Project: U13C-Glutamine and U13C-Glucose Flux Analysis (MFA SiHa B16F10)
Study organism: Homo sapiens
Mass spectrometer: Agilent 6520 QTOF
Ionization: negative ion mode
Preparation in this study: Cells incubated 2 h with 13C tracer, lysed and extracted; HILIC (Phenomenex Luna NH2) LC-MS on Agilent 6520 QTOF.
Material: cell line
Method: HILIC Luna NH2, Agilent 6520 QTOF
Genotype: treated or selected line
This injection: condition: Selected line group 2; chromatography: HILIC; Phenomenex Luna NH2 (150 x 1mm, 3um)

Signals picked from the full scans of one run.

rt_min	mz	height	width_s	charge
0.12	1176.235	1.7e3	4	-
0.20	120.038	3.9e3	8	-
0.20	1176.234	2.0e3	9	1
0.20	691.976	1.7e3	4	-
0.20	237.092	1.4e3	8	-
0.20	119.136	1.4e3	4	-
0.27	325.028	1.4e3	13	-
0.27	1002.926	1.3e3	13	-
0.27	329.092	1.1e3	50	-
0.39	288.909	1.5e3	64	-
0.50	233.923	1.3e3	56	-
0.52	249.032	2.3e3	23	-
0.54	270.882	1.5e3	49	-
0.62	275.106	1.8e3	57	-
0.64	272.102	1.1e3	69	-
0.67	318.148	1.2e3	71	-
0.69	235.181	1.4e3	49	-
0.70	263.008	1.6e3	7	-
0.72	465.160	2.0e3	23	-
0.75	270.879	1.3e3	24	-
0.82	249.029	2.4e3	9	-
0.92	235.182	1.2e3	13	-
0.99	210.926	2.7e3	79	-
1.07	258.922	1.4e3	10	-
1.22	192.070	1.2e3	50	-
1.25	289.059	2.5e3	64	-
1.32	266.151	1.2e3	96	-
1.35	465.162	1.9e3	17	-
1.35	288.907	1.4e3	25	-
1.35	192.903	1.2e3	44	-
1.40	233.045	2.3e3	37	-
1.40	263.007	1.6e3	18	-
1.47	270.880	1.4e3	13	-
1.49	418.077	1.3e3	81	-
1.50	211.077	2.1e3	108	-
1.52	442.138	1.5e3	16	-
1.57	263.008	1.7e3	8	-
1.57	288.910	1.4e3	6	-
1.60	352.855	1.3e3	36	-
1.62	177.040	2.0e3	77	-
1.64	389.308	1.8e3	85	-
1.64	442.134	1.5e3	98	-
1.64	288.906	1.2e3	14	-
1.67	263.005	1.4e3	7	-
1.67	332.269	1.4e3	76	-
1.70	235.180	1.4e3	56	-
1.70	261.057	1.1e3	51	-
1.72	465.162	1.8e3	14	-
1.72	146.027	1.7e3	126	-
1.72	120.037	1.4e3	34	-
1.77	367.241	1.5e3	9	1
1.77	409.244	1.1e3	5	-
1.79	150.937	1.2e3	14	-
1.79	270.880	1.1e3	13	-
1.80	288.910	1.3e3	14	-
1.82	249.029	2.6e3	41	-
1.84	249.034	2.9e3	26	-
1.85	210.920	1.8e3	24	-
1.87	233.047	2.4e3	7	-
1.89	122.968	1.3e3	25	-
1.89	312.988	1.1e3	17	-
1.90	304.062	1.6e3	14	-
1.90	288.066	1.3e3	14	-
1.90	329.093	1.2e3	85	-
1.90	461.278	1.1e3	10	-
1.92	141.017	4.0e3	31	-
1.92	345.090	2.9e3	20	-
1.92	291.103	1.7e3	7	-
1.92	334.143	1.6e3	17	-
1.92	202.054	1.4e3	23	-
1.92	388.136	1.4e3	19	-
1.94	285.046	1.9e3	72	-
1.94	326.031	1.7e3	37	-
1.94	318.148	1.4e3	21	-
1.94	327.023	1.4e3	26	-
1.94	432.258	1.4e3	15	-
1.94	134.972	1.4e3	24	-
1.94	310.901	1.1e3	46	-
1.95	177.041	2.7e3	22	-
1.95	275.106	2.5e3	30	-
1.95	233.924	1.8e3	21	-
1.95	331.104	1.8e3	19	-
1.95	234.923	1.4e3	26	-
1.95	389.121	1.4e3	19	-
1.95	288.070	1.3e3	18	-
1.95	347.096	1.3e3	12	-
1.95	461.289	1.1e3	12	-
1.97	253.021	3.2e3	20	-
1.97	325.023	3.0e3	14	-
1.97	233.051	2.2e3	10	-
1.97	274.053	2.1e3	22	-
1.99	361.189	1.6e3	20	-
1.99	61.989	1.3e3	18	-
1.99	304.168	1.1e3	33	-
2.00	250.074	1.3e3	24	-
2.02	174.057	2.2e3	53	-
2.02	192.069	1.7e3	31	-
2.02	138.940	1.3e3	39	-
2.02	449.287	1.2e3	17	-
2.04	176.983	2.7e3	29	-
2.04	289.064	1.4e3	11	-
2.05	210.925	1.5e3	8	-
2.05	459.302	1.1e3	15	-
2.07	156.948	2.5e3	31	-
2.07	254.960	1.8e3	26	-
2.07	261.126	1.4e3	38	-
2.07	347.099	1.2e3	11	-
2.07	291.100	1.1e3	15	-
2.09	208.070	1.7e3	27	-
2.09	304.067	1.7e3	11	-
2.09	318.146	1.3e3	23	-
2.10	233.046	1.7e3	15	-
2.12	432.263	1.4e3	20	-
2.14	447.272	1.6e3	31	-
2.14	233.084	1.5e3	17	-
2.14	264.102	1.4e3	6	-
2.17	583.357	1.2e3	27	-
2.19	416.270	1.7e3	34	-
2.20	461.287	1.6e3	9	-
2.22	324.085	2.0e3	18	-
2.22	295.053	1.5e3	14	-
2.25	447.195	2.1e3	17	-
2.25	168.962	1.7e3	32	-
2.25	206.164	1.4e3	16	-
2.27	417.073	1.8e3	20	1
2.27	165.075	1.8e3	12	-
2.27	695.313	1.4e3	27	-
2.29	422.324	1.3e3	20	-
2.29	557.338	1.2e3	19	-
2.30	219.174	3.4e3	23	-
2.30	152.931	2.0e3	27	-
2.30	242.176	1.8e3	19	-
2.30	461.357	1.4e3	8	-
2.30	367.109	1.2e3	5	-
2.30	415.297	1.1e3	11	-
2.32	150.934	2.7e3	29	-
2.32	283.053	1.4e3	12	-
2.32	192.069	1.2e3	16	-
2.32	392.293	1.1e3	9	-
2.34	211.077	2.2e3	18	-
2.35	373.124	1.8e3	16	-
2.37	279.126	1.5e3	26	-
2.37	443.134	1.4e3	17	-
2.37	475.299	1.2e3	8	-
2.39	227.201	2.3e3	21	-
2.39	345.282	2.0e3	22	-
2.39	329.287	1.9e3	25	-
2.39	171.136	1.1e3	17	-
2.40	389.304	2.8e3	21	-
2.40	997.019	1.6e3	9	-
2.40	417.323	1.4e3	10	-
2.42	600.235	3.3e3	20	-
2.42	336.325	3.2e3	14	1
2.42	625.503	1.9e3	18	1
2.42	332.267	1.1e3	19	-
2.44	401.325	2.5e3	13	-
2.44	628.513	2.3e3	20	1
2.44	206.161	1.5e3	19	-
2.45	793.309	2.2e3	17	1
2.45	417.330	1.6e3	8	-
2.45	629.516	1.3e3	10	1
2.45	238.107	1.2e3	20	-
2.45	388.814	1.2e3	42	-
2.47	477.355	2.9e3	19	1
2.47	405.300	2.7e3	22	1
2.47	617.481	2.6e3	13	1
2.47	715.595	2.1e3	14	-
2.47	433.135	1.1e3	13	-
2.49	224.028	3.6e3	7	-
2.49	533.390	2.6e3	14	1
2.49	263.094	2.5e3	4	-
2.49	403.308	1.3e3	16	-
2.50	91.023	3.1e3	11	-
2.50	479.175	2.6e3	14	1
2.50	225.029	2.4e3	5	-
2.50	611.354	2.2e3	12	-
2.50	473.382	2.1e3	11	-
2.50	272.099	1.9e3	6	-
2.52	297.048	3.9e3	12	1
2.52	253.216	3.4e3	15	-
2.52	123.011	2.0e3	23	-
2.52	259.057	2.0e3	22	-
2.52	144.045	1.4e3	26	-
2.52	716.597	1.4e3	13	-
2.52	247.046	1.3e3	34	-
2.52	251.096	1.2e3	11	-
2.54	281.248	3.5e3	20	-
2.54	259.112	3.4e3	63	-
2.54	232.923	2.7e3	8	-
2.54	982.996	2.6e3	27	1
2.54	359.120	2.5e3	12	-
2.54	684.597	2.5e3	23	1
2.54	648.625	2.4e3	7	1
2.54	292.892	2.0e3	5	-
2.54	646.608	2.0e3	9	-
2.54	227.029	2.0e3	16	-
2.54	120.040	1.9e3	48	-
2.54	149.050	1.9e3	10	-
2.54	682.585	1.8e3	23	1
2.54	601.234	1.7e3	20	1
2.54	156.945	1.5e3	14	-
2.54	618.484	1.5e3	16	-
2.54	262.122	1.3e3	38	-
2.54	727.994	1.3e3	18	-
2.54	940.003	1.3e3	15	-
2.54	367.243	1.3e3	6	-
2.54	645.536	1.3e3	16	-
2.54	156.074	1.2e3	17	-
2.55	125.035	3.1e3	14	-
2.55	121.041	2.4e3	22	-
2.55	409.239	2.0e3	19	1
2.55	227.032	1.7e3	8	-
2.55	182.074	1.5e3	8	-
2.55	345.119	1.3e3	12	-
2.55	236.176	1.2e3	10	-
2.57	552.339	4.0e3	21	1
2.57	234.156	1.3e3	10	-
2.59	654.527	1.1e3	16	-
2.60	165.072	3.2e3	6	-
2.60	997.013	2.6e3	22	-
2.60	558.352	2.5e3	15	-
2.60	999.921	2.5e3	118	-
2.60	602.344	2.4e3	14	1
2.60	967.997	1.8e3	21	-
2.60	317.100	1.3e3	27	-
2.60	958.972	1.3e3	39	-
2.62	566.374	3.2e3	14	-
2.62	492.344	3.0e3	15	1
2.62	134.047	2.8e3	17	-
2.62	559.342	2.2e3	7	1
2.62	564.363	1.9e3	14	1
2.62	578.344	1.4e3	7	1
2.62	628.360	1.4e3	15	-
2.62	561.363	1.3e3	7	-
2.64	494.352	2.0e3	12	-
2.64	568.362	1.9e3	16	-
2.64	569.358	1.9e3	17	-
2.64	435.252	1.9e3	17	-
2.65	293.054	3.5e3	16	-
2.65	538.350	2.4e3	15	1
2.65	567.364	1.8e3	10	-
2.65	480.314	1.7e3	15	-
2.65	635.209	1.4e3	39	1
2.67	295.051	1.7e3	12	-
2.67	264.160	1.6e3	16	-
2.67	604.345	1.2e3	15	-
2.69	227.087	2.7e3	25	-
2.69	569.364	2.0e3	15	-
2.69	506.331	1.3e3	12	-
2.69	578.348	1.3e3	15	-
2.69	570.358	1.2e3	18	-
2.70	595.373	1.7e3	17	-
2.70	451.152	1.4e3	16	-
2.79	281.053	3.5e3	27	-
2.79	389.305	1.2e3	16	-
2.82	111.019	1.9e3	15	-
2.82	361.008	1.2e3	45	-
2.84	112.051	3.4e3	32	-
2.84	285.044	1.7e3	43	-
2.84	359.138	1.3e3	13	-
2.85	165.072	1.4e3	7	-
2.87	120.038	1.7e3	12	-
2.87	342.113	1.7e3	13	-
2.89	347.132	1.2e3	12	-
2.89	121.047	1.1e3	6	-
2.90	377.271	1.3e3	8	-
2.90	439.147	1.3e3	20	-
2.90	282.041	1.3e3	8	-
2.92	473.281	4.0e3	14	-
2.92	477.298	1.2e3	8	-
2.94	348.133	2.3e3	42	-
2.94	255.088	1.8e3	72	-
2.94	588.438	1.8e3	21	1
2.94	146.029	1.4e3	18	-
2.95	871.528	3.1e3	20	1
2.95	339.110	1.7e3	29	-
2.95	275.104	1.6e3	18	-
2.95	745.548	1.4e3	21	-
2.95	489.278	1.2e3	16	-
2.95	839.497	1.2e3	10	-
2.97	841.514	2.1e3	19	-
2.97	433.136	1.8e3	19	-
2.97	474.282	1.5e3	15	-
2.97	659.511	1.5e3	23	-
2.97	349.239	1.2e3	11	-
2.99	321.210	2.5e3	14	-
2.99	371.135	2.5e3	12	-
2.99	844.522	1.4e3	20	-
2.99	423.250	1.1e3	12	-
3.00	775.569	2.1e3	26	-
3.00	873.539	1.6e3	15	1
3.00	343.116	1.4e3	38	-
3.02	263.097	3.3e3	47	1
3.02	381.225	2.5e3	7	-
3.02	685.527	2.3e3	24	-
3.02	179.056	1.9e3	24	-
3.02	283.088	1.7e3	11	-
3.02	143.107	1.2e3	41	-
3.04	614.453	3.5e3	23	1
3.04	843.519	1.8e3	20	-
3.04	842.513	1.4e3	19	-
3.04	323.193	1.3e3	12	-
3.04	425.259	1.2e3	10	-
3.05	817.503	2.7e3	16	1
3.05	736.538	2.0e3	25	-
3.05	165.072	1.7e3	6	-
3.07	281.106	3.7e3	49	-
3.07	307.194	3.3e3	16	-
3.07	337.205	2.2e3	17	-
3.07	359.144	1.9e3	22	-
3.07	250.144	1.7e3	17	-
3.07	791.492	1.6e3	15	1
3.07	845.529	1.6e3	24	1
3.07	389.307	1.3e3	30	-
3.09	353.199	2.6e3	16	-
3.09	746.550	2.2e3	22	-
3.09	686.534	1.2e3	13	-
3.09	272.101	1.1e3	78	-
3.09	282.036	1.1e3	9	-
3.10	774.571	3.1e3	24	-
3.10	437.280	1.4e3	8	-
3.12	404.143	2.0e3	80	-
3.12	370.130	1.8e3	49	-
3.12	794.511	1.6e3	23	-
3.14	660.843	3.0e3	14	1
3.14	367.209	2.0e3	10	-
3.14	525.285	1.7e3	10	-
3.14	397.225	1.6e3	19	-
3.15	463.297	2.4e3	17	-
3.15	399.116	1.8e3	54	-
3.15	450.289	1.4e3	5	-
3.17	825.541	3.3e3	27	1
3.17	795.516	2.5e3	12	1
3.17	793.505	2.3e3	24	-
3.17	529.305	2.2e3	18	-
3.17	309.100	1.6e3	34	-
3.17	736.532	1.4e3	11	-
3.17	227.028	1.2e3	13	-
3.19	498.262	3.0e3	21	-
3.19	528.305	1.8e3	21	-
3.19	797.532	1.7e3	60	-
3.19	165.075	1.6e3	21	-
3.19	359.143	1.6e3	16	-
3.19	235.181	1.2e3	42	-
3.19	495.334	1.2e3	20	-
3.20	527.294	2.7e3	13	-
3.20	836.544	1.5e3	16	1
3.20	183.013	1.4e3	30	-
3.22	208.070	1.6e3	87	-
3.22	476.280	1.4e3	20	-
3.22	347.136	1.3e3	10	-
3.22	836.548	1.3e3	11	1
3.22	751.550	1.2e3	9	-
3.24	437.280	3.1e3	12	1
3.24	267.147	2.2e3	17	-
3.24	602.453	1.7e3	15	-
3.25	503.289	1.8e3	22	1
3.25	867.533	1.2e3	13	-
3.27	452.277	3.9e3	20	-
3.27	439.293	1.6e3	16	1
3.27	251.117	1.3e3	6	-
3.27	880.027	1.1e3	11	-
3.30	450.274	1.8e3	8	-
3.30	795.524	1.7e3	20	-
3.30	403.140	1.2e3	24	-
3.30	499.270	1.2e3	18	-
3.32	371.145	4.0e3	6	-
3.32	366.109	4.0e3	59	-
3.32	558.210	2.9e3	48	-
3.32	146.027	2.0e3	69	-
3.32	314.121	1.8e3	39	-
3.32	482.310	1.8e3	15	-
3.32	286.100	1.4e3	34	-
3.32	237.113	1.3e3	17	-
3.32	347.133	1.3e3	8	-
3.32	339.111	1.3e3	26	-
3.32	453.282	1.2e3	26	-
3.32	441.165	1.1e3	10	-
3.34	344.131	2.1e3	49	-
3.34	367.026	1.9e3	58	-
3.34	291.197	1.2e3	15	-
3.35	553.189	1.5e3	92	-
3.35	407.141	1.2e3	11	-
3.39	376.144	4.1e3	84	-
3.39	749.556	4.0e3	21	-
3.39	220.051	3.8e3	101	-
3.39	450.268	1.4e3	11	-
3.40	120.987	1.4e3	56	-
3.40	348.138	1.2e3	18	-
3.40	475.133	1.2e3	32	-
3.40	397.330	1.1e3	9	-
3.42	750.545	2.0e3	8	-
3.42	222.049	1.5e3	50	-
3.42	277.179	1.2e3	11	-
3.42	275.105	1.1e3	22	-
3.44	654.459	1.1e3	18	-
3.45	769.564	1.8e3	32	-
3.45	156.077	1.5e3	58	-
3.45	798.533	1.4e3	27	-
3.45	768.570	1.1e3	17	-
